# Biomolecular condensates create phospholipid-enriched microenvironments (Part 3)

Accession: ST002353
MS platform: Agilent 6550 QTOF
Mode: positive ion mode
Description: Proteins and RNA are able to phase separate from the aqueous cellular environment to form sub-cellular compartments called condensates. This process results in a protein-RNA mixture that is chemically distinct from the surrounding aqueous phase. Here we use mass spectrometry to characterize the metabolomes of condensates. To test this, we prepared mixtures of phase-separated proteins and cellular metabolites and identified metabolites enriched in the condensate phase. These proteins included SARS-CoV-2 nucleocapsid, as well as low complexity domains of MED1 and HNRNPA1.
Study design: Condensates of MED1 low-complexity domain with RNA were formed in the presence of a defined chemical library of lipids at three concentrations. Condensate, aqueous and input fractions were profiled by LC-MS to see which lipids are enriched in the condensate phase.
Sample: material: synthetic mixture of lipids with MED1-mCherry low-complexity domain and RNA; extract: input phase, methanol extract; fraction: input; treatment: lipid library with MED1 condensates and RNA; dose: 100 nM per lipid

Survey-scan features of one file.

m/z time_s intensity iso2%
331.054 104 2.2e5 9
59.059 104 9.2e4 -
686.544 104 5.5e4 -
600.469 104 5.3e4 -
324.093 104 5.2e4 -
678.479 104 4.5e4 -
315.080 105 5.6e6 2
772.615 105 1.2e5 -
442.338 106 4.5e4 -
658.510 107 3.0e5 9
744.583 107 6.6e4 -
380.014 108 2.0e5 26
730.568 108 5.0e4 -
644.494 108 4.6e4 -
816.641 109 1.3e5 -
702.536 110 1.5e5 -
860.667 114 5.4e4 -
351.227 115 7.5e4 -
321.129 116 4.4e4 -
774.591 117 4.6e4 -
294.178 118 2.5e5 -
221.117 118 1.1e5 -
277.182 118 5.7e4 -
310.202 119 5.0e5 -
325.201 119 1.0e5 -
308.207 119 9.8e4 -
773.588 120 6.8e4 -
415.213 120 5.9e4 -
746.563 121 5.6e4 -
276.195 121 4.3e4 -
792.629 125 1.1e5 -
146.081 128 2.0e5 -
793.632 129 6.3e4 -
168.102 134 4.3e4 -
590.206 136 1.1e5 -
573.180 136 9.6e4 12
466.175 136 6.3e4 -
521.163 136 5.2e4 -
516.208 138 2.6e5 12
502.192 138 5.0e4 -
168.011 138 5.9e4 -
317.056 138 5.0e4 -
276.268 141 5.5e4 -
248.237 142 7.1e4 -
378.238 142 6.0e4 -
220.169 143 4.9e4 -
170.117 143 4.9e4 -
262.252 143 4.3e4 -
220.205 144 5.6e4 -
242.051 144 5.2e4 -
292.191 145 6.8e4 -
674.463 145 6.6e4 -
299.162 145 5.6e4 -
360.362 145 5.4e4 -
294.205 146 2.6e5 -
292.115 146 5.8e4 -
238.144 146 5.5e4 -
332.330 146 5.1e4 -
288.181 146 5.0e4 -
295.204 146 5.0e4 -
312.326 146 4.3e4 -
311.192 147 1.8e5 -
111.055 147 5.2e4 -
250.143 147 5.0e4 -
284.295 147 4.5e4 -
354.229 147 4.3e4 -
206.103 148 9.7e5 -
250.987 148 1.8e5 -
97.064 148 7.2e4 -
219.137 148 4.6e4 -
350.058 149 1.6e5 -
266.211 149 8.6e4 -
262.180 149 6.2e4 -
271.061 149 4.5e4 -
293.101 153 1.9e7 2
187.072 153 1.5e5 -
132.066 153 6.7e4 -
160.061 154 1.8e5 -
307.114 154 1.5e5 -
930.191 155 5.8e4 -
144.066 156 9.5e4 -
321.130 157 1.2e5 -
162.076 157 6.0e4 -
235.093 158 2.6e5 -
371.076 158 9.9e4 -
247.093 158 5.0e4 -
348.044 159 6.6e4 -
189.087 163 2.9e5 -
159.077 163 8.2e4 -
143.081 163 4.7e4 -
176.092 164 1.7e5 -
158.082 165 1.3e5 -
192.088 166 8.4e5 -
251.238 168 8.1e4 -
277.185 168 4.8e4 -
174.077 169 1.2e6 -
294.206 169 2.5e5 -
131.082 169 6.8e4 -
209.118 169 6.4e4 -
195.124 171 4.8e5 -
237.113 172 4.7e5 -
225.149 172 4.7e4 -
295.185 174 4.3e4 -
293.182 178 2.2e6 2
237.122 178 4.5e5 -
310.207 178 3.6e5 -
294.213 178 2.5e5 -
307.117 178 9.9e4 -
221.127 178 9.4e4 -
311.206 178 9.4e4 -
251.247 178 7.4e4 -
348.052 178 5.8e4 -
132.074 178 5.2e4 -
225.158 178 4.5e4 -
350.064 178 4.5e4 -
223.215 178 4.3e4 -
158.091 180 7.5e4 -
139.059 182 9.0e4 -
121.051 182 5.5e4 -
260.175 184 4.8e4 -
259.140 184 4.5e4 -
235.102 185 2.3e5 -
129.074 185 4.9e4 -
160.069 188 1.3e5 -
131.090 188 7.4e4 -
189.096 189 3.1e5 -
187.081 189 1.3e5 -
159.085 189 9.9e4 -
143.090 190 5.1e4 -
247.102 194 4.8e4 -
245.115 198 4.6e4 -
239.152 199 1.6e6 2
256.178 199 4.0e5 -
261.133 199 9.3e4 -
250.131 207 7.3e4 -
293.172 211 1.5e6 -
129.066 211 4.9e4 -
260.166 213 4.7e4 -
220.170 213 4.5e4 -
187.072 214 1.5e5 -
131.082 214 7.7e4 -
189.087 215 3.3e5 -
159.077 215 1.1e5 -
294.103 216 2.2e6 -
227.176 225 8.8e4 -
300.203 231 2.3e6 2
283.176 232 1.5e6 2
305.158 233 1.4e5 -
293.101 257 1.7e7 -
295.104 257 3.6e5 -
208.119 258 4.8e4 -
160.061 266 1.5e5 -
349.184 272 6.1e4 -
344.229 273 2.4e6 -
327.202 273 3.9e5 -
346.234 276 6.3e4 -
247.093 282 5.7e4 -
348.043 285 4.8e4 -
265.140 293 5.7e4 -
294.209 294 1.4e5 -
172.097 297 8.0e4 -
215.103 305 7.5e4 -
371.228 318 6.4e4 -
388.256 319 1.1e6 3
292.114 335 7.7e4 -
571.431 347 5.4e4 -
432.282 357 6.1e5 4
593.444 370 6.6e4 -
194.103 372 4.9e4 -
321.130 376 1.9e5 -
476.308 389 4.5e5 4
615.457 391 8.6e4 -
294.209 397 1.3e5 -
266.212 398 4.7e4 -
453.344 399 7.7e4 -
219.175 399 4.6e4 -
321.094 400 8.0e4 -
637.470 409 9.7e4 -
141.066 414 4.9e4 -
520.334 417 2.6e5 -
143.082 419 7.4e4 -
659.483 428 8.5e4 -
921.244 430 1.1e5 -
317.057 430 6.8e4 -
134.081 433 1.4e5 -
279.207 443 2.7e5 -
564.360 444 1.9e5 -
681.496 445 8.7e4 -
235.093 454 4.5e5 -
371.076 454 1.0e5 -
703.509 460 7.0e4 -
295.202 464 6.7e4 -
608.386 470 1.3e5 -
277.192 471 1.8e6 -
194.103 472 3.2e6 1
259.130 472 4.6e4 -
725.522 475 4.8e4 -
265.068 476 7.4e4 -
127.073 480 5.6e4 -
371.327 484 8.9e4 -
351.228 484 7.2e4 -
557.098 486 1.0e5 26
102.055 486 5.0e4 -
190.072 487 1.8e5 -
176.056 488 3.1e5 -
130.050 488 5.4e4 -
230.064 488 4.5e4 -
331.054 489 5.0e4 -
132.102 490 5.5e4 -
652.412 494 9.8e4 -
316.084 495 1.8e5 -
343.296 497 2.5e5 -
315.081 498 1.7e6 -
343.111 499 8.2e4 -
333.168 501 8.2e4 -
235.180 501 6.9e4 -
347.183 501 6.4e4 -
177.088 501 5.4e4 -
274.104 509 6.2e4 -
178.071 510 1.7e5 -
180.087 514 8.1e5 2
249.109 514 4.5e4 -
237.113 515 3.5e5 -
696.438 517 6.9e4 -
773.587 517 6.2e4 -
251.237 518 1.1e5 -
59.059 518 5.1e4 -
238.116 519 5.4e4 -
310.202 520 2.4e5 -
294.179 520 2.4e5 -
118.086 520 9.3e4 -
219.138 520 8.3e4 -
209.118 521 6.9e4 -
294.206 522 2.5e5 -
237.221 522 5.2e4 -
264.084 526 1.1e6 2
155.082 526 5.5e4 -
277.104 526 5.5e4 -
234.085 527 1.3e5 -
306.130 527 1.2e5 -
286.065 527 1.0e5 -
208.120 527 9.1e4 -
131.045 527 7.1e4 -
233.077 527 6.1e4 -
144.065 530 9.1e4 -
162.076 531 4.8e4 -
226.152 532 7.4e4 -
134.045 532 3.9e5 -
88.039 532 1.1e5 -
205.082 536 8.3e4 -
325.202 538 4.1e5 -
355.012 539 1.1e5 60
120.065 539 4.4e4 -
220.093 540 1.1e5 -
359.008 540 4.6e4 -
225.149 541 4.7e5 -
231.062 541 1.2e5 -
213.088 541 6.7e4 -
235.058 542 5.1e4 -
312.190 545 1.3e5 -
311.187 548 6.3e5 -
349.019 548 5.1e5 40
697.028 548 5.5e4 77
326.205 549 9.0e4 13
220.145 549 4.7e4 -
321.130 550 3.3e6 2
221.118 551 1.2e5 -
185.092 551 7.0e4 -
132.066 552 2.2e5 -
223.206 552 7.1e4 -
118.050 553 1.1e5 -
122.082 553 6.8e4 -
159.077 553 6.4e4 -
333.168 554 7.1e4 -
173.092 554 4.2e4 -
164.092 556 1.5e6 1
343.111 558 7.4e4 -
519.489 558 4.8e4 -
291.130 561 5.1e4 -
290.269 562 1.2e5 -
329.097 564 1.9e6 2
385.091 564 1.7e5 -
307.116 567 2.1e7 -
310.122 567 5.6e4 -
201.087 569 8.8e4 -
309.119 570 5.5e5 -
203.103 570 1.9e5 -
174.076 570 1.2e5 -
261.108 571 1.1e5 -
263.088 574 3.8e5 -
249.109 576 9.9e5 -
205.082 577 8.2e4 -
360.363 580 1.6e5 -
293.099 581 1.1e6 2
315.080 581 1.4e5 -
127.050 582 3.0e5 -
306.130 582 5.1e4 -
203.067 583 8.0e4 -
332.332 586 2.1e5 -
292.115 590 1.0e7 2
314.097 590 5.6e5 -
188.103 590 9.7e4 -
217.082 592 5.4e5 -
189.087 592 8.2e4 -
234.109 592 7.5e4 -
395.400 592 6.3e4 -
636.143 594 5.6e4 -
304.300 594 5.5e4 -
266.212 596 6.4e4 -
345.036 596 4.6e4 -
346.021 597 4.3e4 -
219.174 599 1.3e5 -
316.321 599 7.1e4 -
191.103 599 4.7e4 -
400.378 601 8.2e4 -
351.228 603 9.2e4 -
230.248 603 5.1e4 -
288.290 606 2.3e5 -
59.059 606 8.6e4 -
372.347 607 7.0e4 -
279.207 608 9.7e5 2
155.082 609 1.5e6 -
274.274 609 5.0e4 -
185.092 612 4.9e4 -
139.087 613 7.0e4 -
295.203 614 1.1e5 -
284.332 618 5.6e4 -
607.159 620 3.8e5 21
899.249 620 4.3e4 -
173.092 621 5.0e4 -
125.071 623 4.7e5 -
277.192 624 3.7e6 -
130.159 625 7.9e5 -
275.176 625 4.7e4 -
199.119 626 5.4e5 -
234.109 626 7.6e4 -
335.233 627 1.5e5 -
351.228 628 5.8e4 -
369.384 628 4.5e4 -
118.086 629 8.4e4 -
138.091 629 8.3e4 -
235.180 631 9.5e4 -
171.149 631 4.5e4 -
99.055 633 4.7e4 -
185.092 633 4.5e4 -
331.045 634 4.7e5 -
299.106 634 4.9e4 -
293.168 635 1.2e6 -
661.083 635 1.2e5 -
1283.210 635 5.4e4 -
210.134 636 6.4e5 -
122.082 637 4.2e5 -
953.174 637 2.3e5 11
338.291 637 1.4e5 -
210.185 637 1.1e5 -
268.238 637 6.5e4 -
623.137 638 8.2e5 6
192.159 638 1.0e5 -
122.095 639 5.5e5 -
365.167 640 4.4e4 -
351.152 641 8.6e5 -
59.059 641 1.5e5 -
681.189 641 5.1e4 -
937.208 641 4.2e4 -
315.081 642 7.2e5 -
915.227 642 3.7e5 -
202.180 644 3.3e5 -
293.101 652 2.3e7 3
160.061 652 3.2e5 -
294.171 652 2.6e5 -
132.066 653 1.1e5 -
247.093 653 6.4e4 -
331.045 657 3.1e5 -
235.093 658 3.4e6 -
857.220 658 5.7e4 -
310.260 664 6.0e4 -
187.072 666 1.4e6 -
276.217 666 6.3e4 -
249.108 668 1.8e5 -
118.086 669 2.7e5 -
570.360 671 5.1e4 -
177.087 675 1.7e5 -
352.155 675 5.4e4 -
368.255 676 7.7e4 -
592.373 682 6.8e4 -
335.233 682 4.9e4 -
352.232 689 5.4e4 -
614.387 696 6.5e4 -
191.103 705 1.3e5 -
173.092 706 4.7e4 -
636.400 710 6.2e4 -
277.190 711 1.1e5 -
189.087 720 1.4e5 -
148.097 721 1.0e5 -
365.167 722 2.6e5 -
658.412 722 5.4e4 -
177.088 724 1.1e6 1
59.060 726 3.0e5 -
351.228 726 2.5e5 -
383.254 726 1.3e5 -
